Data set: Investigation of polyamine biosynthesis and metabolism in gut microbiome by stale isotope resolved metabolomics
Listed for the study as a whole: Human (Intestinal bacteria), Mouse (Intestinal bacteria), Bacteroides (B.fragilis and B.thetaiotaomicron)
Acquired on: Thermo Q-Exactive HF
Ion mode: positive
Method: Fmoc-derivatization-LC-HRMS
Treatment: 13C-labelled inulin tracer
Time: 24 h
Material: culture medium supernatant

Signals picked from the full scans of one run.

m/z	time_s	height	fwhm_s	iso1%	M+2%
239.148	111	1.3e6	7	12	-
284.206	111	5.8e5	7	-	-
296.126	111	5.4e5	6	-	-
101.096	111	1.4e6	3	-	-
130.123	112	6.5e5	7	-	-
91.039	112	1.9e6	7	-	-
128.951	112	1.5e6	7	-	-
158.961	112	1.4e6	119	-	-
237.121	113	1.0e6	7	14	-
79.055	113	2.0e6	14	-	-
135.117	113	1.5e6	4	-	-
197.128	113	1.1e6	7	13	-
81.070	114	2.3e6	2	-	-
101.096	114	1.7e6	3	-	-
169.133	114	9.1e5	8	12	-
149.045	114	6.0e5	4	-	-
136.021	114	1.8e6	4	-	-
102.128	114	1.3e6	7	-	-
135.117	114	1.4e6	4	-	-
139.112	116	1.5e6	20	-	-
80.050	116	1.2e6	5	-	-
128.951	116	1.2e6	4	-	-
155.081	116	2.5e6	7	8	-
203.085	116	1.5e6	7	9	5
130.008	116	9.0e5	7	-	-
136.021	117	1.9e6	2	-	-
149.045	117	5.4e5	3	-	-
91.039	117	1.8e6	3	-	-
97.102	117	6.5e5	8	-	-
142.086	117	6.1e5	8	-	-
137.060	117	5.6e5	13	-	-
101.096	118	1.6e6	3	-	-
130.154	118	4.8e5	11	-	-
81.070	118	2.1e6	2	-	-
136.021	118	1.9e6	7	-	-
135.117	119	1.5e6	2	-	-
149.045	119	5.9e5	2	-	-
79.055	119	2.0e6	3	-	-
97.102	120	6.8e5	7	-	-
130.122	120	5.9e5	2	-	-
120.024	120	7.4e5	3	-	-
149.977	120	6.6e5	27	-	-
91.039	120	1.9e6	4	-	-
101.096	120	1.6e6	5	-	-
141.102	120	9.1e5	3	9	-
224.062	120	9.0e5	303	-	-
79.055	121	2.0e6	2	-	-
133.032	121	1.1e6	7	11	6
113.096	121	6.6e5	108	-	-
149.045	121	5.9e5	2	-	-
141.102	121	9.5e5	4	9	-
213.123	121	5.0e5	8	11	-
115.039	122	1.3e6	5	-	-
477.243	122	4.9e5	6	27	-
79.055	122	1.9e6	1	-	-
87.045	122	7.0e5	37	-	-
130.123	122	6.3e5	5	-	-
120.024	123	7.6e5	3	-	-
121.101	123	9.1e5	3	-	-
208.046	124	8.5e5	7	8	-
97.065	124	5.3e5	40	-	-
115.039	124	1.1e6	3	-	-
172.133	124	6.2e5	7	11	-
143.143	125	8.9e5	22	-	-
127.112	125	7.1e5	4	-	-
149.045	126	6.2e5	9	-	-
136.021	126	1.8e6	6	-	-
80.050	126	1.1e6	13	-	-
120.024	126	9.4e5	5	-	-
102.128	126	1.4e6	55	-	-
130.966	126	6.5e5	12	-	-
130.123	126	6.2e5	4	-	-
135.117	128	1.4e6	13	-	-
121.101	128	9.4e5	5	-	-
101.096	129	1.6e6	5	-	-
121.101	129	9.0e5	1	-	-
129.127	129	8.9e5	4	-	-
81.070	130	2.3e6	2	-	-
91.039	130	1.9e6	8	-	-
115.112	130	1.3e6	77	-	-
130.154	130	4.7e5	4	-	-
130.123	130	6.9e5	3	-	-
101.096	130	1.5e6	3	-	-
130.008	130	9.5e5	8	-	-
199.144	131	5.8e5	12	-	-
121.101	131	9.9e5	2	-	-
87.081	131	8.3e5	4	-	-
130.966	132	5.4e5	2	-	-
102.092	133	1.0e6	8	-	-
79.055	133	2.1e6	3	-	-
135.117	133	1.5e6	10	-	-
371.101	134	3.2e6	402	-	-
81.070	134	2.4e6	9	-	-
101.096	134	1.6e6	3	-	-
130.008	134	9.7e5	8	-	-
189.102	134	6.2e5	7	-	-
130.154	134	4.8e5	11	-	-
149.045	134	6.0e5	2	-	-
139.112	135	1.5e6	2	-	-
250.116	135	2.9e6	8	10	-
87.081	135	8.2e5	4	-	-
130.966	135	5.5e5	2	-	-
91.039	136	1.8e6	4	-	-
102.092	136	1.5e6	9	-	-
79.055	136	1.8e6	3	-	-
121.101	137	9.6e5	7	-	-
101.096	137	1.6e6	6	-	-
139.112	138	1.4e6	4	-	-
87.081	138	7.9e5	2	-	-
109.101	138	6.1e5	39	-	-
130.966	138	5.3e5	4	-	-
143.107	138	5.1e5	207	-	-
106.992	138	5.9e5	11	-	-
130.008	139	9.0e5	7	-	-
146.060	139	2.3e6	7	11	-
81.070	139	2.3e6	2	-	-
149.045	139	5.9e5	7	-	-
101.096	140	1.6e6	4	-	-
79.055	140	1.9e6	3	-	-
264.131	140	1.3e6	8	13	-
136.021	141	1.8e6	2	-	-
141.102	141	5.3e5	10	-	-
114.091	141	2.8e6	32	-	-
225.123	141	2.2e6	8	11	-
197.128	141	5.7e5	9	10	-
106.992	141	5.3e5	2	-	-
87.081	141	8.5e5	4	-	-
130.154	142	4.8e5	5	-	-
130.123	142	6.4e5	7	-	-
136.021	143	1.8e6	2	-	-
169.097	143	1.2e6	9	11	-
141.102	143	6.1e5	4	-	-
202.126	143	1.6e6	8	2	-
149.045	143	5.8e5	2	-	-
101.096	144	1.5e6	2	-	-
231.112	144	1.0e6	8	15	-
573.242	144	7.1e5	7	38	-
130.966	144	6.3e5	21	-	-
130.123	144	6.0e5	8	-	-
321.192	144	4.8e5	7	-	-
120.081	144	8.5e5	8	-	-
91.039	145	2.0e6	3	-	-
101.096	145	1.7e6	2	-	-
97.102	145	7.1e5	284	-	-
102.092	145	2.0e6	4	6	-
300.060	145	9.0e5	332	-	-
149.045	145	5.9e5	2	-	-
298.081	146	8.6e5	189	-	-
81.070	146	2.4e6	6	-	-
355.069	146	6.4e5	402	-	-
130.154	146	5.4e5	7	-	-
135.117	146	1.5e6	18	-	-
137.060	146	8.0e5	38	11	-
149.045	146	6.0e5	3	-	-
102.092	147	1.9e6	3	-	-
81.070	147	2.5e6	4	-	-
136.021	147	1.7e6	4	-	-
130.008	148	8.6e5	4	-	-
150.027	149	9.2e5	141	-	-
95.086	149	7.2e5	47	-	-
149.045	149	6.3e5	2	-	-
102.092	149	1.4e6	2	-	-
120.039	149	1.3e6	2	-	-
87.045	149	7.1e5	8	-	-
248.982	149	6.8e5	9	-	-
293.190	151	8.0e5	8	-	-
123.044	151	5.0e5	56	-	-
159.065	152	1.3e6	21	-	-
543.221	152	1.1e6	7	32	-
111.117	152	6.4e5	253	-	-
521.239	152	1.8e6	7	41	-
108.053	152	1.1e6	119	-	-
262.120	152	9.2e5	9	-	-
136.076	152	6.2e5	5	13	-
306.181	152	5.2e5	13	24	-
235.107	152	2.4e6	9	-	-
299.078	152	9.6e5	76	-	-
251.123	152	6.2e5	8	-	-
130.123	152	5.9e5	4	-	-
206.066	152	5.1e5	11	-	-
81.070	153	2.3e6	2	-	-
228.047	153	8.8e5	8	-	-
87.044	153	7.4e5	3	5	-
198.052	154	9.6e5	8	-	-
130.154	154	4.8e5	7	-	-
283.175	154	7.7e5	8	16	-
149.977	154	6.8e5	33	-	-
87.045	155	7.1e5	6	-	-
130.123	155	5.8e5	4	-	-
196.046	155	5.4e5	8	-	-
81.070	155	2.3e6	3	-	-
79.055	155	2.0e6	2	-	-
91.039	155	1.9e6	8	-	-
144.081	155	1.8e6	7	12	-
136.021	155	1.8e6	7	-	-
115.039	155	2.8e6	2	-	-
118.032	155	1.5e6	9	-	-
300.201	155	5.2e5	8	16	-
130.008	156	8.9e5	11	-	-
106.992	156	5.4e5	18	-	-
